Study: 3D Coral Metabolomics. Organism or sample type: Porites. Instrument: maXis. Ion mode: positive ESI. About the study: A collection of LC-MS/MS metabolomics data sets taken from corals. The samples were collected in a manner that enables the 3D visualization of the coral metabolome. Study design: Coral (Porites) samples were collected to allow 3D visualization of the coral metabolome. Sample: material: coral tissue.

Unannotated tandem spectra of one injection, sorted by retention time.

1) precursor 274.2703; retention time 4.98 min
mz,height
73.903,73
88.063,307
102.078,177
106.076,172
107.075,71
125.090,71
148.076,102
150.071,80
157.092,80
157.798,76
158.048,88
184.109,78
185.211,73
208.083,78
230.241,89
256.258,388
257.160,66
274.271,999

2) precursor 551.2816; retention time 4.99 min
mz,height
118.063,115
131.077,115
193.113,115
269.080,185
275.072,152
279.154,130
300.943,121
313.982,143
326.745,183
331.139,119
337.102,152
353.024,123
407.968,115
408.245,148
516.136,128
534.280,141
536.351,331
551.280,999

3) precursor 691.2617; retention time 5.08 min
mz,height
138.055,99
150.056,79
190.061,110
330.792,76
363.969,82
424.680,80
473.051,101
513.179,118
514.175,83
517.071,95
527.168,76
659.227,104
660.236,177
661.258,140
673.229,135
674.260,136
688.491,88
691.261,999

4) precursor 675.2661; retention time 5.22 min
mz,height
125.019,137
164.919,132
202.085,123
284.159,144
337.104,128
337.139,164
343.181,141
365.183,150
392.849,148
465.910,130
585.263,125
643.249,194
644.245,335
645.250,169
657.260,244
657.830,153
661.271,155
675.267,999

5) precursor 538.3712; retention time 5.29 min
mz,height
162.814,111
201.153,163
213.919,111
236.147,125
283.204,108
308.763,98
333.048,100
355.272,138
360.808,129
376.267,98
401.987,98
432.741,117
520.359,999
520.432,125
521.361,522
522.367,102
536.359,115
538.371,277

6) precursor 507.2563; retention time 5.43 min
mz,height
98.903,145
121.056,120
131.072,120
159.094,159
175.105,137
183.056,135
185.030,135
195.129,135
221.140,159
226.850,150
241.150,130
267.007,157
288.917,159
310.806,164
314.998,142
359.172,125
415.126,150
507.254,999

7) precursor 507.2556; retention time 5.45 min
mz,height
82.932,119
111.034,90
145.098,81
181.082,88
187.142,82
188.071,107
201.167,126
204.088,93
214.163,104
234.823,81
263.120,84
267.186,81
271.210,116
277.148,81
318.848,87
345.196,85
493.855,87
507.257,999

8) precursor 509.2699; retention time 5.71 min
mz,height
122.084,115
134.094,131
164.919,131
191.060,106
231.907,111
237.116,124
256.806,109
288.869,142
291.192,160
337.233,109
342.091,113
347.225,113
381.755,160
382.268,117
382.695,109
433.159,104
475.150,144
509.273,999

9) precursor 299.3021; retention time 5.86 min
mz,height
82.910,58
98.043,72
109.050,59
123.073,60
128.096,59
132.066,51
146.079,59
147.107,64
150.100,102
170.095,60
196.163,61
203.109,67
216.128,49
255.219,56
260.024,56
272.170,59
282.275,999
283.275,144

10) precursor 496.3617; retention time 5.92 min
mz,height
80.932,108
93.055,111
100.100,132
119.076,106
121.091,130
125.021,132
125.083,123
144.092,228
149.128,118
151.000,146
163.109,108
207.883,108
217.074,106
236.144,210
236.184,149
334.974,109
337.110,158
496.364,999

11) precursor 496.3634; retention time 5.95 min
mz,height
93.056,99
95.073,103
131.075,79
145.094,88
147.112,91
184.066,79
207.886,103
215.125,88
233.108,93
237.147,103
333.909,79
336.278,87
342.154,90
365.092,97
369.271,84
415.840,87
440.117,87
496.361,999

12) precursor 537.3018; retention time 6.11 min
mz,height
104.885,95
119.075,102
123.073,95
124.069,126
134.101,89
138.941,83
164.924,124
170.098,83
202.167,115
210.874,84
217.185,91
237.156,100
260.082,83
285.226,89
304.239,99
334.156,102
484.849,84
537.302,999

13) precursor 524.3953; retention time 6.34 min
mz,height
81.054,76
91.052,67
93.056,69
121.091,148
133.090,70
144.092,247
149.089,77
200.125,80
207.144,73
236.148,82
237.146,71
244.026,65
263.020,66
387.189,64
434.310,72
498.079,61
522.388,64
524.393,999

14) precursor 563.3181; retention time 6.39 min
mz,height
109.088,119
123.029,104
132.087,171
184.074,86
185.033,164
193.008,128
226.930,88
255.120,96
277.135,89
288.240,96
290.254,98
294.792,108
337.099,192
365.206,108
388.974,88
402.267,88
534.294,86
563.317,999

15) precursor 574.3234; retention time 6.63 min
mz,height
95.073,102
109.088,104
121.091,113
123.106,107
190.995,105
221.217,215
222.882,100
227.083,118
239.232,813
240.232,220
257.266,110
260.078,113
279.153,102
301.133,117
313.269,999
314.276,194
331.278,267
332.312,104

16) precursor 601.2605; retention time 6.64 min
mz,height
121.050,93
131.995,92
148.025,76
174.873,86
199.114,82
248.797,97
289.153,80
301.137,999
302.138,168
321.200,110
322.209,104
371.159,123
444.154,87
449.258,94
499.068,112
504.911,80
599.262,83
601.262,598

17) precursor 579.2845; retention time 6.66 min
mz,height
109.015,74
187.102,99
239.227,69
249.009,73
259.137,71
267.153,71
287.169,74
301.138,999
302.138,220
303.146,96
341.053,84
344.194,80
345.209,78
346.207,86
353.263,474
354.270,146
354.317,69
355.272,84

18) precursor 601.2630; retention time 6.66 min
mz,height
80.934,157
151.108,129
158.981,121
163.101,136
167.860,129
190.075,172
198.957,119
252.792,121
301.137,999
302.140,257
304.821,140
321.197,176
322.203,212
366.175,146
413.827,129
525.212,129
583.331,121
601.271,422

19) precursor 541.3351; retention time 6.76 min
mz,height
98.909,100
149.053,91
151.059,98
179.140,86
196.095,95
198.123,109
229.047,113
279.121,104
302.242,118
303.207,97
337.101,98
363.025,86
371.174,88
434.203,116
439.809,104
467.973,91
469.083,113
541.334,999

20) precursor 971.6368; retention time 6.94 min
mz,height
258.804,60
259.860,66
266.861,66
337.040,60
351.140,71
354.144,76
354.995,65
355.221,999
355.260,111
356.227,190
357.230,87
610.915,59
639.400,781
640.405,215
641.412,270
811.282,62
869.204,70
913.014,65

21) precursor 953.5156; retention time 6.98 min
mz,height
104.094,85
120.980,89
254.838,85
278.208,103
283.124,98
337.099,999
337.162,160
338.103,249
442.204,117
444.661,119
448.219,112
477.802,96
640.403,136
641.430,92
708.870,91
735.903,131
736.308,94
916.140,124

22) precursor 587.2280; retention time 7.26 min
mz,height
455.223,126
457.239,91
468.192,74
481.200,94
482.215,101
483.212,142
484.224,140
485.235,68
486.194,83
500.208,73
501.216,67
511.219,78
512.216,105
513.242,80
528.210,77
543.240,138
544.239,100
587.229,999

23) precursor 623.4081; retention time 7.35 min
mz,height
80.934,139
113.047,132
213.152,150
295.164,200
366.206,155
376.985,153
393.141,167
402.881,139
513.338,146
518.337,141
531.311,219
535.636,207
554.670,150
578.019,153
594.399,150
605.396,136
606.396,167
623.406,999

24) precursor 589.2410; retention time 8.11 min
mz,height
274.797,86
306.761,99
366.179,118
459.223,128
460.227,154
461.226,84
471.219,118
473.224,149
499.237,89
505.220,163
529.221,275
531.235,122
533.252,999
534.254,83
544.232,85
564.233,86
565.288,192
589.246,781

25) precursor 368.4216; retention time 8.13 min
mz,height
106.953,67
152.092,74
158.103,78
164.919,106
168.028,82
175.034,82
196.225,61
220.175,96
230.128,72
241.140,124
293.125,96
346.044,72
351.416,109
368.422,999

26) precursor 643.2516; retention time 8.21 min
mz,height
202.031,108
231.064,121
238.072,110
280.258,128
280.834,93
304.835,104
305.242,97
316.793,95
330.720,117
335.185,110
343.796,95
368.721,93
404.207,175
460.285,93
500.475,100
536.226,104
620.546,119
643.248,999

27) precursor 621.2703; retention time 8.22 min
mz,height
82.930,96
112.887,65
398.774,66
445.200,74
447.209,84
476.209,87
500.212,91
501.226,67
533.255,214
534.258,111
540.755,65
561.250,535
562.252,288
565.278,78
593.281,138
594.274,83
619.252,283
621.272,999

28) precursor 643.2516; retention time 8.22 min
mz,height
149.045,129
174.009,125
176.066,106
201.103,117
235.146,108
247.150,115
262.247,146
279.148,155
305.954,123
325.176,131
353.790,129
367.131,127
431.250,125
500.486,115
623.473,151
640.318,115
641.261,127
643.250,999

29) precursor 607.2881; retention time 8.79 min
mz,height
86.080,68
106.875,89
140.071,85
183.128,83
225.004,142
274.112,69
328.821,68
347.291,66
456.085,90
491.308,200
492.250,72
492.312,99
520.235,73
547.267,230
548.628,68
580.257,89
605.273,68
607.289,999

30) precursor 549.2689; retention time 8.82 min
mz,height
71.981,103
136.039,115
145.087,130
192.100,134
222.064,107
225.005,364
282.271,130
358.111,109
395.364,123
438.517,105
473.294,117
491.309,999
491.364,105
491.407,109
491.949,115
492.313,267
492.361,130
512.412,109
